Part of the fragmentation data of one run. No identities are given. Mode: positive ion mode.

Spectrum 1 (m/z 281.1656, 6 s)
149.0224 (640) | 150.0262 (806) | 151.0278 (999) | 205.0871 (45) | 206.0881 (92) | 207.0915 (216) |
281.1647 (314)

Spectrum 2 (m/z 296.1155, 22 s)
149.0221 (999) | 205.0860 (199) | 236.9925 (41) | 279.1584 (185)

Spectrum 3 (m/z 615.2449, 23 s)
112.8948 (118) | 114.8917 (144) | 136.9389 (127) | 204.9620 (74) | 218.9458 (58) | 236.9144 (84) |
268.8355 (65) | 268.9993 (56) | 270.8306 (143) | 276.8975 (109) | 278.8990 (83) | 284.9662 (74) |
286.9716 (195) | 292.8758 (235) | 294.8735 (270) | 315.1329 (98) | 316.9211 (96) | 318.9225 (100) |
376.9368 (64) | 418.8519 (81) | 432.8601 (68) | 434.8382 (129) | 450.8128 (86) | 450.9839 (175) |
456.8715 (85) | 459.8910 (82) | 514.8679 (65) | 516.8354 (267) | 524.2002 (81) | 532.8055 (145) |
532.9062 (69) | 532.9858 (112) | 546.9613 (57) | 554.9307 (71) | 597.2259 (225) | 615.2470 (999)

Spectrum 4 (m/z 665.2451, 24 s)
112.8948 (604) | 136.9400 (652) | 138.9379 (482) | 218.9436 (362) | 220.9376 (396) | 222.9884 (403) |
234.9169 (620) | 270.8240 (371) | 288.7946 (424) | 292.8761 (999) | 294.8715 (608) | 300.9479 (463) |
302.9409 (560) | 316.9250 (896) | 318.9152 (431) | 342.9526 (477) | 400.9195 (370) | 466.7837 (400) |
466.9625 (521) | 468.7810 (550) | 484.9146 (473) | 500.8765 (478) | 500.9036 (373) | 501.0176 (324) |
506.9468 (326) | 564.9287 (721) | 566.7528 (402) | 566.7864 (459) | 566.8986 (421) | 566.9270 (750) |
567.2201 (364) | 604.9321 (356) | 605.2200 (890) | 605.2523 (619) | 629.2379 (363) | 647.2490 (497)

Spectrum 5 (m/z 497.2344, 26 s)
136.9401 (594) | 218.9430 (445) | 234.9171 (319) | 300.9460 (202) | 316.9211 (621) | 332.8945 (134) |
398.9227 (222) | 414.8968 (52) | 497.2365 (999)

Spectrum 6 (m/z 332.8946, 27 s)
136.9396 (999) | 234.9162 (891) | 332.8931 (394)

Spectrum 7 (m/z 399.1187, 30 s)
136.9400 (683) | 218.9426 (414) | 234.9174 (135) | 300.9464 (565) | 301.1443 (49) | 316.9204 (293) |
317.0607 (47) | 317.1156 (999)

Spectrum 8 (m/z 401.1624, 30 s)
136.9388 (332) | 138.9386 (211) | 160.9003 (83) | 176.8755 (116) | 218.9404 (133) | 220.9427 (185) |
234.9198 (54) | 236.9117 (76) | 271.0837 (70) | 271.1001 (50) | 289.0813 (43) | 300.9437 (147) |
302.8984 (86) | 302.9465 (187) | 303.1002 (435) | 317.1166 (45) | 318.9213 (199) | 319.0969 (999) |
340.8857 (100) | 341.1005 (100) | 345.1437 (75) | 383.9729 (49)

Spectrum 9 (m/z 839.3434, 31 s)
425.1365 (497) | 453.1675 (999) | 839.3417 (159)

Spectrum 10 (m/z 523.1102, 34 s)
425.1365 (999) | 455.1663 (58) | 523.1132 (98)

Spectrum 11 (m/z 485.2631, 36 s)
71.0623 (304) | 133.0847 (15) | 425.1273 (19) | 450.3560 (35) | 467.3242 (32) | 468.3472 (48) |
483.7226 (12) | 485.2654 (999)

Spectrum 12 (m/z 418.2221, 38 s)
92.0583 (18) | 107.0830 (16) | 119.0857 (379) | 120.0888 (366) | 121.0920 (105) | 135.0779 (47) |
136.0834 (31) | 283.1436 (19) | 298.1290 (22) | 327.1554 (18) | 383.2205 (46) | 400.2125 (18) |
401.2086 (35) | 418.2204 (999)

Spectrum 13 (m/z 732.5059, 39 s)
318.3013 (999) | 453.1675 (112) | 454.1700 (196) | 732.5034 (105)

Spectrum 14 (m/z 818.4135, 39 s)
119.0847 (79) | 281.1397 (52) | 387.1889 (255) | 404.2081 (116) | 415.2132 (999) | 432.2370 (768) |
818.4206 (520)

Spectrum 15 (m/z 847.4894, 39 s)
119.0855 (141) | 281.1395 (76) | 415.2122 (999) | 416.2165 (963) | 432.2392 (521) | 433.2437 (515)

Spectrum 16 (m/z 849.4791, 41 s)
119.0854 (148) | 120.0891 (68) | 281.1383 (50) | 282.1414 (50) | 415.2112 (525) | 416.2154 (987) |
417.2183 (999) | 418.2207 (462) | 432.2367 (331) | 433.2408 (648) | 434.2438 (661) | 435.2470 (314) |
437.1937 (47)

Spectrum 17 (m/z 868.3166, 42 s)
453.1670 (999) | 454.1713 (962)

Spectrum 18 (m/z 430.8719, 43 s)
119.0856 (251) | 133.0641 (585) | 135.0743 (83) | 151.0745 (58) | 223.1688 (58) | 263.1244 (45) |
279.1209 (192) | 280.1341 (77) | 281.1312 (105) | 297.1327 (605) | 297.2272 (87) | 367.3115 (126) |
377.2835 (91) | 395.2982 (282) | 397.1949 (78) | 413.2036 (166) | 413.3071 (107) | 414.2006 (254) |
415.2126 (999)

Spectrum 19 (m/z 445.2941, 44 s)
59.0624 (242) | 119.0848 (20) | 120.0907 (12) | 121.0981 (10) | 134.1005 (12) | 147.1144 (18) |
157.0985 (31) | 159.1151 (23) | 194.1136 (19) | 224.1147 (18) | 253.1928 (98) | 271.2060 (246) |
281.2456 (11) | 385.3213 (18) | 391.2971 (17) | 399.2982 (29) | 409.3082 (15) | 427.2907 (62) |
427.3257 (15) | 445.2978 (999)

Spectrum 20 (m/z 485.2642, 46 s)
71.0610 (296) | 88.1135 (14) | 425.1398 (17) | 431.3469 (13) | 432.3689 (13) | 449.3632 (68) |
450.3257 (15) | 450.3472 (20) | 467.3814 (21) | 468.1960 (14) | 468.3673 (66) | 485.2652 (999)

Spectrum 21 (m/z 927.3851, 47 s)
453.1614 (204) | 513.1804 (999) | 867.3625 (543) | 927.3845 (805)

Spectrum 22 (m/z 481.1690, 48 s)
153.0795 (18) | 287.1541 (42) | 333.2668 (21) | 339.2533 (25) | 399.3263 (12) | 400.3324 (19) |
420.9892 (12) | 421.2253 (286) | 425.1031 (24) | 428.3086 (20) | 428.3363 (24) | 445.3247 (28) |
446.3414 (88) | 464.1566 (12) | 464.3320 (23) | 464.3558 (68) | 481.1684 (999)

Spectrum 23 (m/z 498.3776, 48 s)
83.0669 (60) | 89.0591 (58) | 102.1291 (192) | 119.0876 (51) | 133.0879 (103) | 151.1004 (167) |
155.0258 (47) | 177.1184 (56) | 195.1259 (72) | 221.1526 (42) | 229.0645 (149) | 230.0555 (121) |
230.0675 (83) | 239.1455 (130) | 249.1845 (141) | 267.1981 (77) | 277.2244 (94) | 283.1780 (598) |
287.2502 (64) | 301.2406 (49) | 303.2343 (82) | 345.2454 (70) | 351.2542 (105) | 364.1237 (221) |
375.3149 (145) | 399.3418 (75) | 437.1699 (78) | 437.2000 (59) | 438.1948 (586) | 445.3211 (148) |
445.3418 (129) | 454.3489 (100) | 463.3280 (197) | 463.3505 (833) | 481.3676 (999)

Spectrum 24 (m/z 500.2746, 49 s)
86.0731 (135) | 88.1139 (51) | 102.1328 (41) | 132.1399 (93) | 133.0838 (53) | 161.1297 (59) |
163.1489 (88) | 167.1055 (60) | 201.1774 (44) | 207.1767 (44) | 223.1698 (313) | 243.2050 (77) |
261.2078 (79) | 279.2292 (51) | 297.2278 (53) | 303.2325 (89) | 371.2220 (89) | 371.2422 (74) |
387.1942 (40) | 387.3316 (111) | 401.3427 (62) | 405.3345 (93) | 411.3303 (102) | 423.3470 (79) |
423.3751 (63) | 429.3425 (267) | 429.3667 (43) | 447.3448 (501) | 465.3533 (773) | 483.2395 (186) |
483.3643 (999)

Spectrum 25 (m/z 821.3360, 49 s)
407.1360 (51) | 407.1794 (324) | 437.1946 (440) | 453.1656 (999)

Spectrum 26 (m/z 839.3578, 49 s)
425.1475 (451) | 453.1680 (999) | 839.3541 (369)

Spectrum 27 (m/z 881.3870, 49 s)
453.1683 (170) | 467.1830 (999) | 881.3896 (298)

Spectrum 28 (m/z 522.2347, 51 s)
337.0234 (81) | 393.0855 (324) | 449.1474 (999) | 505.2137 (97) | 522.2368 (251)

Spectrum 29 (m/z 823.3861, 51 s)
407.1807 (42) | 408.1888 (44) | 409.1762 (274) | 437.1938 (999) | 438.1978 (102) | 439.2025 (63) |
453.1686 (124) | 454.1692 (48) | 455.1679 (111) | 823.3818 (897)

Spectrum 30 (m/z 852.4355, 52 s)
437.1946 (999) | 438.1987 (988)

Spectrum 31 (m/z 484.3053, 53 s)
88.0742 (20) | 88.1131 (308) | 283.1794 (13) | 331.2572 (15) | 385.3353 (17) | 389.3488 (22) |
395.3260 (15) | 403.3623 (34) | 413.3426 (142) | 431.3519 (180) | 449.3628 (216) | 467.3726 (194) |
484.3063 (999)

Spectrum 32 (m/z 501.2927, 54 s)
59.0621 (96) | 86.0746 (19) | 87.0970 (6) | 117.0713 (11) | 119.0865 (112) | 129.0674 (9) |
132.1171 (9) | 133.0642 (21) | 135.0760 (6) | 187.1449 (11) | 223.1643 (12) | 280.2393 (20) |
282.2509 (13) | 297.1286 (9) | 360.2646 (10) | 415.2052 (10) | 415.2237 (39) | 420.3527 (16) |
430.3318 (22) | 441.1263 (5) | 448.3572 (69) | 464.9053 (6) | 466.3556 (62) | 466.3810 (6) |
484.2340 (40) | 484.3575 (29) | 484.3849 (34) | 501.2965 (999)

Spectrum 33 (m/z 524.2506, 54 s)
331.1304 (82) | 387.1944 (72) | 395.1031 (113) | 433.1490 (56) | 451.1656 (999) | 507.2293 (98)

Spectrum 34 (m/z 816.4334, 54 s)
119.0846 (95) | 133.0643 (109) | 251.1270 (471) | 281.1422 (49) | 367.1940 (41) | 385.1999 (335) |
402.2296 (261) | 415.2091 (999) | 432.2426 (241) | 816.4296 (410)

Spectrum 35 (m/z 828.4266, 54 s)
119.0858 (111) | 263.1258 (156) | 397.2012 (823) | 414.2255 (999) | 415.2118 (249) | 432.2389 (233) |
438.1999 (41)

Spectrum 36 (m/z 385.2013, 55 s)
133.0645 (999) | 251.1277 (699) | 332.2594 (46)

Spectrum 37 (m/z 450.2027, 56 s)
119.0858 (367) | 135.0809 (49) | 299.0998 (47) | 337.0225 (63) | 338.0272 (51) | 394.0987 (143) |
432.3596 (69) | 433.1785 (999) | 450.2028 (272)

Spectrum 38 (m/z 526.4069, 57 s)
100.1127 (49) | 183.1753 (41) | 249.1852 (124) | 267.1957 (60) | 365.1434 (65) | 381.2714 (45) |
396.1005 (51) | 397.0956 (53) | 437.3514 (98) | 453.1750 (310) | 455.3506 (103) | 463.3788 (52) |
468.3098 (97) | 473.3600 (322) | 491.3725 (999) | 509.2369 (41) | 509.2605 (41) | 509.3853 (763) |
526.4098 (687)

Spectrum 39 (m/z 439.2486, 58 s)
111.0431 (76) | 119.0870 (999) | 133.0670 (131) | 261.1107 (628) | 305.1645 (82) | 305.1782 (51) |
361.3114 (51) | 385.3198 (61) | 403.3233 (63) | 421.3235 (91) | 439.2527 (775)

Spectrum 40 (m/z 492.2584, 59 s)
59.0624 (229) | 86.1006 (44) | 88.1131 (450) | 104.1058 (214) | 125.0008 (59) | 184.0718 (999) |
184.0920 (45) | 185.0795 (45) | 195.1086 (46) | 217.1235 (49) | 258.1110 (42) | 307.1074 (62) |
419.2354 (52) | 432.2174 (55) | 432.3392 (41) | 433.1966 (41) | 433.2194 (50) | 433.2404 (101) |
439.3789 (41) | 451.2075 (56) | 451.2300 (42) | 457.3204 (85) | 457.3460 (42) | 474.2975 (278) |
474.3610 (158) | 475.2335 (374) | 475.2639 (72) | 475.2978 (249) | 475.3747 (101) | 475.3900 (43) |
490.7267 (44)

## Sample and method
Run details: run type: pooled QC
Study: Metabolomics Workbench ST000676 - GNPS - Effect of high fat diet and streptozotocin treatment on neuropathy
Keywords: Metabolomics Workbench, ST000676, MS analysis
